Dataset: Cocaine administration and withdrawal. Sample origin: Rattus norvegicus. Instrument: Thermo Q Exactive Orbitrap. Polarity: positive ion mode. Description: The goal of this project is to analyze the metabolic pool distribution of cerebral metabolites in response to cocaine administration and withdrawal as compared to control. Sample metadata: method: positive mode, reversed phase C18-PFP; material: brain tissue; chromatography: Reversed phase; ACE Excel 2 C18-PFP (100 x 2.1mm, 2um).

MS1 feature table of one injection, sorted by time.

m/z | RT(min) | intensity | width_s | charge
899.3 | 0.65 | 4.4e4 | 4 | -
942.1 | 0.65 | 4.3e4 | 4 | -
690.7 | 0.65 | 4.2e4 | 4 | -
641.7 | 0.65 | 4.0e4 | 3 | -
729.6 | 0.65 | 3.7e4 | 4 | 1
776.3 | 0.65 | 3.6e4 | 3 | -
703.8 | 0.65 | 3.5e4 | 6 | -
668.6 | 0.65 | 3.5e4 | 5 | -
982.0 | 0.65 | 3.2e4 | 3 | -
867.9 | 0.65 | 3.2e4 | 3 | -
747.3 | 0.65 | 3.1e4 | 3 | -
677.1 | 0.65 | 3.1e4 | 3 | -
318.2 | 0.65 | 9.9e4 | 2 | -
143.2 | 0.65 | 9.0e4 | 2 | -
606.9 | 0.65 | 8.7e4 | 2 | 1
969.9 | 0.65 | 7.3e4 | 5 | -
939.1 | 0.65 | 5.5e4 | 3 | -
755.5 | 0.65 | 5.4e4 | 6 | -
974.0 | 0.65 | 5.3e4 | 2 | -
465.1 | 0.65 | 5.2e4 | 2 | -
657.7 | 0.65 | 5.2e4 | 3 | -
947.4 | 0.65 | 5.2e4 | 3 | 1
961.2 | 0.65 | 5.1e4 | 4 | -
975.5 | 0.65 | 4.7e4 | 3 | -
957.2 | 0.65 | 4.1e4 | 1 | -
997.1 | 0.65 | 4.0e4 | 3 | -
304.9 | 0.65 | 4.0e4 | 1 | -
983.1 | 0.65 | 4.0e4 | 1 | 1
733.8 | 0.65 | 3.9e4 | 4 | -
644.7 | 0.65 | 3.8e4 | 5 | -
613.9 | 0.65 | 3.8e4 | 3 | -
540.0 | 0.65 | 3.4e4 | 8 | -
878.3 | 0.65 | 3.4e4 | 4 | -
946.0 | 0.65 | 3.3e4 | 3 | -
996.0 | 0.65 | 3.2e4 | 1 | -
399.0 | 0.66 | 1.6e5 | 1 | 1
308.9 | 0.66 | 1.5e5 | 1 | -
340.9 | 0.66 | 1.3e5 | 2 | -
231.0 | 0.66 | 1.2e5 | 1 | -
189.2 | 0.66 | 1.2e5 | 5 | -
